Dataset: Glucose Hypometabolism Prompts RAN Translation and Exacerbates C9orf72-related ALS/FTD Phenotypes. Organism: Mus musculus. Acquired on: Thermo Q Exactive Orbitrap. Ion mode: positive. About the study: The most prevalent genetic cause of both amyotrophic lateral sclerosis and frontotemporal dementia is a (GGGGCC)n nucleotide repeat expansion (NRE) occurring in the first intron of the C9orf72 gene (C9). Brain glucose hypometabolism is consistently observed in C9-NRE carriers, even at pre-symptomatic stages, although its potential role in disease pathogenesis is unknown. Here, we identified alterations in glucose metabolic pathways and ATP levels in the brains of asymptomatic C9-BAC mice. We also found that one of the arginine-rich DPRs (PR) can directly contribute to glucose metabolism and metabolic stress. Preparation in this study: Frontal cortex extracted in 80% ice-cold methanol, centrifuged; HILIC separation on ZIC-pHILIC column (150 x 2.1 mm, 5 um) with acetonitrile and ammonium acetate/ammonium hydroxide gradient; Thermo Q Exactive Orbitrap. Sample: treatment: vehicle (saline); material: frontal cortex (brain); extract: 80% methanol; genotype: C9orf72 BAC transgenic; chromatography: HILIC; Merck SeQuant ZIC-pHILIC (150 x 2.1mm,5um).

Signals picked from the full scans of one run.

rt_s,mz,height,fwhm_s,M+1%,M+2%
402,136.061,6.4e5,13,-,-
404,74.096,3.6e5,79,-,-
405,204.122,2.2e8,14,10,1
405,136.075,2.0e6,20,9,-
405,145.049,3.3e5,13,-,-
405,226.104,3.1e5,10,-,-
407,132.101,2.2e7,14,0,-
407,133.105,1.3e6,14,3,-
407,86.096,1.2e6,9,6,-
407,205.120,6.9e5,13,-,-
409,152.106,9.9e5,19,10,-
409,173.128,7.1e5,14,12,-
409,104.070,4.4e5,34,-,-
411,81.044,1.4e6,11,-,-
411,105.042,9.0e5,28,-,-
412,119.089,1.8e6,6,-,-
414,81.045,1.1e6,13,-,-
414,178.133,5.7e5,24,17,-
414,104.070,5.2e5,5,-,-
415,118.081,4.2e5,8,-,-
417,118.086,6.6e7,12,0,-
417,176.139,6.8e6,14,7,1
417,83.060,4.2e6,9,-,-
417,119.089,3.8e6,11,7,-
419,332.095,2.2e6,16,13,2
419,123.055,1.0e6,72,-,-
420,137.045,2.8e7,14,5,-
420,269.087,1.7e7,14,11,1
420,291.069,1.0e7,16,11,1
420,307.042,2.8e6,16,11,8
420,559.148,2.2e6,12,22,4
420,537.167,1.1e6,11,22,4
420,118.082,4.0e5,14,-,-
421,136.061,5.8e5,68,-,-
421,138.042,4.2e5,9,6,-
422,220.117,4.5e6,13,10,1
422,242.099,1.8e6,11,10,-
422,178.072,5.8e5,12,11,-
424,245.148,5.0e5,11,13,-
425,248.148,2.8e6,11,12,1
425,327.140,2.5e6,15,12,2
426,83.060,4.2e6,19,-,-
427,133.105,9.8e5,13,3,-
427,86.096,8.7e5,14,6,-
429,155.053,7.0e5,13,4,-
429,138.054,6.7e5,4,-,-
429,212.127,4.1e5,18,-,-
430,151.086,7.6e5,20,9,-
435,162.075,1.3e7,12,7,1
435,130.049,6.8e5,12,5,-
435,116.070,4.6e5,14,6,-
438,138.054,6.8e6,12,7,-
443,83.060,2.8e6,7,-,-
443,245.160,1.5e6,13,11,-
443,171.076,6.1e5,14,8,-
450,141.065,2.7e6,12,6,-
452,487.176,8.6e5,9,17,4
452,302.145,4.4e5,13,9,-
454,244.092,5.2e6,13,10,-
454,83.060,3.2e6,10,-,-
454,205.096,2.6e6,14,12,-
454,112.050,2.4e6,13,5,-
454,188.070,1.1e6,14,11,-
454,266.074,7.3e5,13,10,-
454,138.091,5.3e5,18,9,-
456,150.058,1.0e7,10,6,4
456,133.031,9.6e5,10,5,5
459,286.104,6.0e5,12,8,-
468,203.138,1.2e6,13,9,-
471,282.118,1.6e6,18,11,1
471,176.128,5.9e5,12,9,-
471,74.096,5.2e5,102,6,-
473,130.086,2.5e6,13,6,-
473,83.060,2.4e6,10,-,-
473,148.096,6.6e5,14,6,-
474,144.982,6.4e5,89,-,-
478,171.112,1.1e6,87,-,-
478,104.070,1.1e6,71,5,-
478,112.087,3.1e5,73,-,-
480,182.117,8.8e5,42,-,-
483,181.028,2.0e6,103,-,-
483,166.086,7.5e5,7,9,-
484,104.107,2.5e6,4,-,-
484,114.091,1.1e6,76,-,-
484,194.117,1.1e6,26,-,-
484,187.107,7.9e5,11,8,-
486,118.086,1.7e7,11,5,-
486,212.094,2.7e6,105,-,-
486,241.154,2.6e6,13,13,1
486,72.081,6.4e5,9,4,-
486,159.112,5.0e5,12,7,5
488,104.107,1.3e7,4,-,-
488,198.088,5.7e6,10,6,1
488,222.054,1.2e6,182,10,-
488,123.055,1.0e6,16,-,-
488,160.096,1.0e6,10,7,-
488,166.086,8.0e5,10,-,-
489,116.070,6.3e7,10,0,-
489,117.073,3.7e6,9,7,-
489,181.028,2.2e6,78,-,-
489,152.056,9.2e5,13,6,-
489,119.089,8.2e5,6,-,-
489,157.097,6.0e5,10,7,-
489,70.065,5.8e5,10,5,-
489,322.053,4.9e5,10,12,8
489,203.138,4.7e5,11,11,-
491,284.098,1.7e6,12,10,-
491,306.079,1.6e6,11,11,-
492,170.092,1.7e6,26,-,-
493,168.101,2.5e6,17,9,-
493,231.169,2.1e6,11,11,-
493,241.049,4.9e5,146,-,-
497,219.097,4.1e5,13,9,-
497,105.104,3.9e5,5,-,-
499,229.154,9.4e5,16,12,-
500,104.107,1.1e8,10,-,-
502,148.113,8.6e5,20,-,-
503,165.050,9.0e5,126,-,-
503,206.077,4.6e5,180,-,-
503,190.143,3.5e5,13,12,-
504,136.061,4.6e5,34,-,-
504,105.104,4.4e5,17,-,-
505,143.081,4.5e5,12,-,-
508,114.066,1.3e6,18,-,-
508,123.055,1.0e6,11,-,-
509,114.091,1.0e6,5,-,-
509,146.081,3.2e5,11,-,-
510,83.060,3.5e6,32,-,-
511,160.133,1.8e7,7,8,1
513,162.112,2.6e8,7,8,1
513,146.117,2.3e7,7,0,1
513,147.120,1.6e6,7,9,-
513,163.109,8.9e5,7,-,-
514,168.101,4.8e6,6,9,-
514,211.068,3.7e5,19,-,-
515,104.111,1.2e6,16,-,-
515,123.055,1.0e6,52,-,-
515,104.112,5.0e5,15,-,-
517,104.107,2.7e8,9,6,-
517,105.104,1.1e6,7,7,-
517,270.201,4.3e5,5,-,-
520,189.086,3.8e5,16,-,-
524,104.107,1.4e8,8,6,-
525,265.111,5.9e5,23,14,5
525,136.075,5.8e5,15,10,-
525,165.054,4.5e5,14,10,-
526,182.080,5.1e6,14,10,-
526,86.096,2.0e6,5,-,-
526,116.107,3.2e5,15,7,-
530,95.060,4.6e5,37,8,-
531,122.081,5.4e6,14,5,-
533,161.091,3.6e6,11,6,1
533,165.050,8.1e5,48,-,-
533,144.065,4.0e5,13,7,-
534,173.091,4.6e5,13,8,-
535,86.096,3.7e6,13,6,-
536,83.060,2.6e6,9,-,-
538,139.050,6.9e6,12,6,1
538,118.086,3.6e6,21,5,-
538,187.036,1.7e6,10,4,-
538,112.999,3.8e5,10,-,-
539,170.092,5.0e6,13,10,1
539,84.080,3.2e5,18,6,-
540,83.060,2.4e6,14,-,-
540,175.107,2.0e6,14,8,1
541,244.128,4.6e5,13,12,-
544,157.060,1.1e6,10,7,-
545,105.042,8.8e5,142,-,-
545,176.127,3.4e5,12,9,-
548,203.102,4.3e5,12,7,-
549,213.098,3.7e5,23,5,4
550,104.107,3.1e6,16,-,-
552,106.086,4.5e6,8,-,-
552,176.091,3.3e6,12,8,1
553,385.127,9.0e5,13,14,3
554,252.143,5.2e5,13,10,-
556,106.086,6.8e6,13,5,-
556,126.102,1.6e6,19,7,-
556,104.070,1.5e6,36,5,1
556,112.087,3.8e5,44,-,-
557,144.982,8.9e5,45,5,-
558,247.139,4.4e5,12,11,-
561,146.980,4.0e5,47,-,-
562,171.112,8.9e5,44,-,-
562,219.097,7.6e5,8,8,-
562,166.053,3.5e5,9,5,-
563,90.055,3.3e5,36,-,-
565,133.073,8.3e5,4,-,-
567,336.086,4.8e5,5,-,-
568,280.091,4.6e6,10,8,-
568,537.193,1.5e6,6,19,-
568,296.065,6.2e5,10,-,-
568,362.082,3.5e5,10,-,-
571,515.211,1.6e6,7,21,-
571,411.160,5.7e5,8,-,-
571,646.280,5.0e5,6,21,-
571,668.262,4.7e5,5,-,-
572,258.109,9.2e7,12,9,1
572,542.229,6.1e5,7,26,-
572,259.106,3.2e5,11,-,-
573,389.178,9.5e6,11,15,2
573,132.037,3.3e5,8,-,-
574,90.055,4.2e6,8,-,-
574,520.247,1.1e6,11,14,-
574,651.316,7.5e5,10,26,-
576,132.071,6.4e6,18,-,-
578,133.073,9.4e6,28,5,-
578,416.196,1.0e6,13,19,-
578,136.047,9.1e5,14,-,-
578,547.265,4.7e5,14,18,-
579,132.076,9.3e8,28,0,-
579,263.145,1.0e8,16,8,1
579,133.079,3.9e7,27,1,1
579,525.283,5.8e6,11,19,4
579,90.055,5.3e6,6,-,-
579,154.058,3.9e6,18,5,-
579,264.142,1.9e6,14,-,-
579,285.127,1.9e6,18,8,-
579,170.032,5.4e5,14,-,-
579,787.421,4.7e5,10,40,-
579,809.402,3.5e5,13,48,-
580,656.352,7.9e5,10,36,-
580,394.214,5.5e5,11,-,-
582,132.084,1.4e6,20,-,-
582,132.093,5.2e5,12,-,-
582,678.334,4.5e5,17,-,-
583,132.083,2.9e6,29,-,-
583,132.066,1.4e6,10,13,-
583,132.087,9.7e5,17,-,-
583,132.064,6.6e5,24,-,-
583,87.078,3.1e5,27,-,-
584,90.055,5.6e6,5,-,-
584,132.080,4.3e6,19,-,-
584,132.060,6.4e5,11,-,-
584,132.089,6.0e5,14,-,-
585,83.060,3.3e6,28,-,-
586,114.066,1.1e7,35,5,-
588,129.065,6.8e6,18,4,-
588,190.129,5.5e5,27,-,-
589,90.055,1.2e7,5,4,1
589,132.072,4.0e6,6,-,-
589,230.095,1.8e6,13,11,7
589,123.055,1.1e6,29,-,-
589,260.134,3.9e5,13,-,-
590,163.132,4.2e6,21,-,-
590,276.143,2.1e6,11,16,-
590,361.163,8.0e5,11,16,-
590,131.081,4.8e5,15,-,-
591,120.065,8.6e6,12,4,-
591,217.129,1.0e6,15,-,-
591,102.055,5.1e5,13,-,-
593,90.055,1.3e7,9,3,1
593,343.163,5.9e5,31,17,-
593,132.094,3.4e5,10,-,-
595,262.127,6.7e5,10,-,-
597,146.092,5.6e6,12,6,-
597,189.123,4.0e5,12,-,-
599,118.086,1.2e6,6,8,5
600,132.101,6.1e5,36,-,-
602,105.042,5.3e5,17,-,-
602,146.980,4.0e5,20,-,-
604,110.027,3.4e5,10,-,-
605,104.070,5.7e6,4,-,-
605,247.057,1.0e6,10,10,-
605,144.981,9.8e5,11,-,-
605,81.044,8.8e5,5,-,-
605,112.087,4.2e5,21,-,-
605,87.044,4.0e5,4,-,-
606,118.086,1.3e6,11,-,-
606,191.040,3.1e5,6,-,-
607,248.112,1.5e6,9,11,-
607,124.087,3.8e5,371,-,-
609,126.021,1.2e7,4,-,-
609,83.060,3.0e6,26,-,-
609,169.058,2.2e6,7,6,-
609,81.044,9.5e5,27,-,-
609,132.101,7.1e5,5,-,-
609,84.044,3.3e5,5,-,-
610,86.060,6.0e6,5,-,-
610,176.102,5.5e6,11,6,-
610,157.079,7.8e5,21,-,-
611,163.132,4.4e6,31,-,-
612,104.070,1.5e8,5,-,-
613,147.081,1.3e6,14,-,-
613,130.053,3.5e5,17,-,-
614,86.060,1.2e7,5,-,-
614,293.144,1.1e6,12,11,-
614,147.084,8.8e5,17,-,-
614,130.044,6.9e5,15,-,-
614,131.047,3.7e5,12,-,-
616,101.071,1.6e6,15,3,-
616,104.066,1.3e6,13,-,-
616,104.065,4.6e5,14,-,-
616,668.187,3.3e5,9,-,-
616,145.097,3.1e5,18,-,-
617,147.076,3.5e8,15,6,1
617,130.049,9.4e7,15,0,1
617,167.048,2.1e7,7,-,-
617,171.076,9.9e6,15,9,-
617,131.053,4.9e6,15,2,-
617,148.073,2.7e6,14,5,-
617,84.044,1.8e6,8,-,-
617,272.090,1.6e6,9,-,-
617,397.104,7.0e5,9,-,-
617,543.173,6.1e5,9,20,-
617,315.157,4.6e5,32,-,-
618,647.133,1.2e6,8,19,21
618,604.127,8.5e5,9,20,20
618,772.147,6.1e5,9,22,21
618,500.167,4.8e5,8,19,-
618,127.086,4.7e5,21,-,-
619,126.021,2.5e8,13,2,5
619,104.070,2.1e8,11,0,-
619,87.044,1.6e7,13,4,-
619,86.060,1.3e7,8,4,-
619,105.074,9.9e6,18,1,-
619,114.066,6.6e6,7,-,-
619,128.070,3.9e6,19,7,-
619,522.119,3.4e6,9,18,14
619,229.084,1.9e6,11,-,-
619,479.113,1.7e6,8,12,13
619,626.078,9.0e5,9,16,28
619,127.018,8.7e5,14,-,-
619,518.091,8.3e5,9,-,-
619,897.161,3.5e5,9,43,-
619,729.140,3.3e5,8,-,-
620,167.048,2.4e7,7,5,5
620,251.035,2.1e7,11,4,9
620,143.048,1.2e7,13,2,4
620,127.021,2.1e6,13,-,-
620,501.064,1.8e6,9,11,23
620,84.044,1.4e6,11,-,-
620,148.003,1.1e6,21,-,-
620,108.011,7.7e5,13,-,-
620,147.065,3.4e5,14,-,-
622,376.050,3.1e6,9,8,12
622,126.025,1.3e6,14,-,-
622,126.028,6.0e5,14,-,-
622,393.076,5.6e5,9,-,-
622,126.029,3.9e5,12,-,-
622,398.031,3.3e5,15,-,-
624,114.091,1.2e6,26,-,-
625,87.044,1.2e7,8,-,-
625,104.075,9.3e5,5,-,-
625,274.091,7.7e5,10,14,-
625,118.061,6.8e5,4,-,-
625,104.076,5.3e5,5,-,-
626,310.112,2.4e6,10,12,1
626,170.057,8.4e5,11,-,-
626,104.074,8.1e5,14,-,-
626,292.101,5.1e5,10,18,-
626,74.096,3.8e5,101,-,-
629,86.060,7.5e6,8,-,-
629,144.982,7.2e5,11,-,-
630,130.159,1.6e6,42,-,-
630,574.092,1.3e6,10,19,6
630,132.101,7.4e5,29,-,-
631,104.070,7.7e7,9,-,-
631,95.060,4.7e5,46,-,-
632,114.091,1.1e6,12,-,-
634,118.061,6.5e6,12,4,-
634,133.060,4.5e6,11,5,-
634,76.039,1.5e6,11,3,-
634,133.080,1.1e6,5,-,-
635,664.114,2.0e6,12,25,5
635,146.980,4.0e5,21,-,-
635,74.096,3.8e5,41,-,-
636,227.113,1.7e7,10,10,1
636,81.044,8.5e5,15,-,-
637,233.112,6.6e5,10,13,-
637,210.087,4.5e5,10,11,8
637,95.060,4.1e5,29,7,-
638,144.982,8.6e5,16,5,-
638,222.054,3.1e5,51,9,-
640,216.062,1.6e7,11,5,1
640,198.052,5.7e5,10,7,-
640,431.117,5.1e5,9,11,-
641,118.086,1.3e6,32,-,-
641,238.044,1.3e6,11,7,-
643,399.143,5.7e6,11,15,3
643,123.055,1.2e6,75,-,-
643,114.091,1.1e6,5,-,-
643,104.107,4.5e5,37,-,-
645,106.049,9.5e6,10,3,-
645,261.143,6.5e6,10,12,1
645,112.086,5.2e5,31,8,-
645,452.215,4.6e5,8,19,-
646,241.128,5.1e7,10,11,1
646,156.076,2.5e7,11,7,-
646,223.118,1.7e6,10,11,-
646,110.071,1.1e6,10,13,-
646,242.126,6.9e5,10,-,-
646,224.102,6.0e5,7,11,-
647,147.076,2.8e7,7,-,-
647,176.102,7.2e6,8,7,1
647,83.060,2.9e6,15,-,-
647,106.086,4.2e5,16,-,-
648,163.132,5.2e6,27,-,-
648,159.076,1.8e6,10,7,-
648,114.091,1.0e6,17,-,-
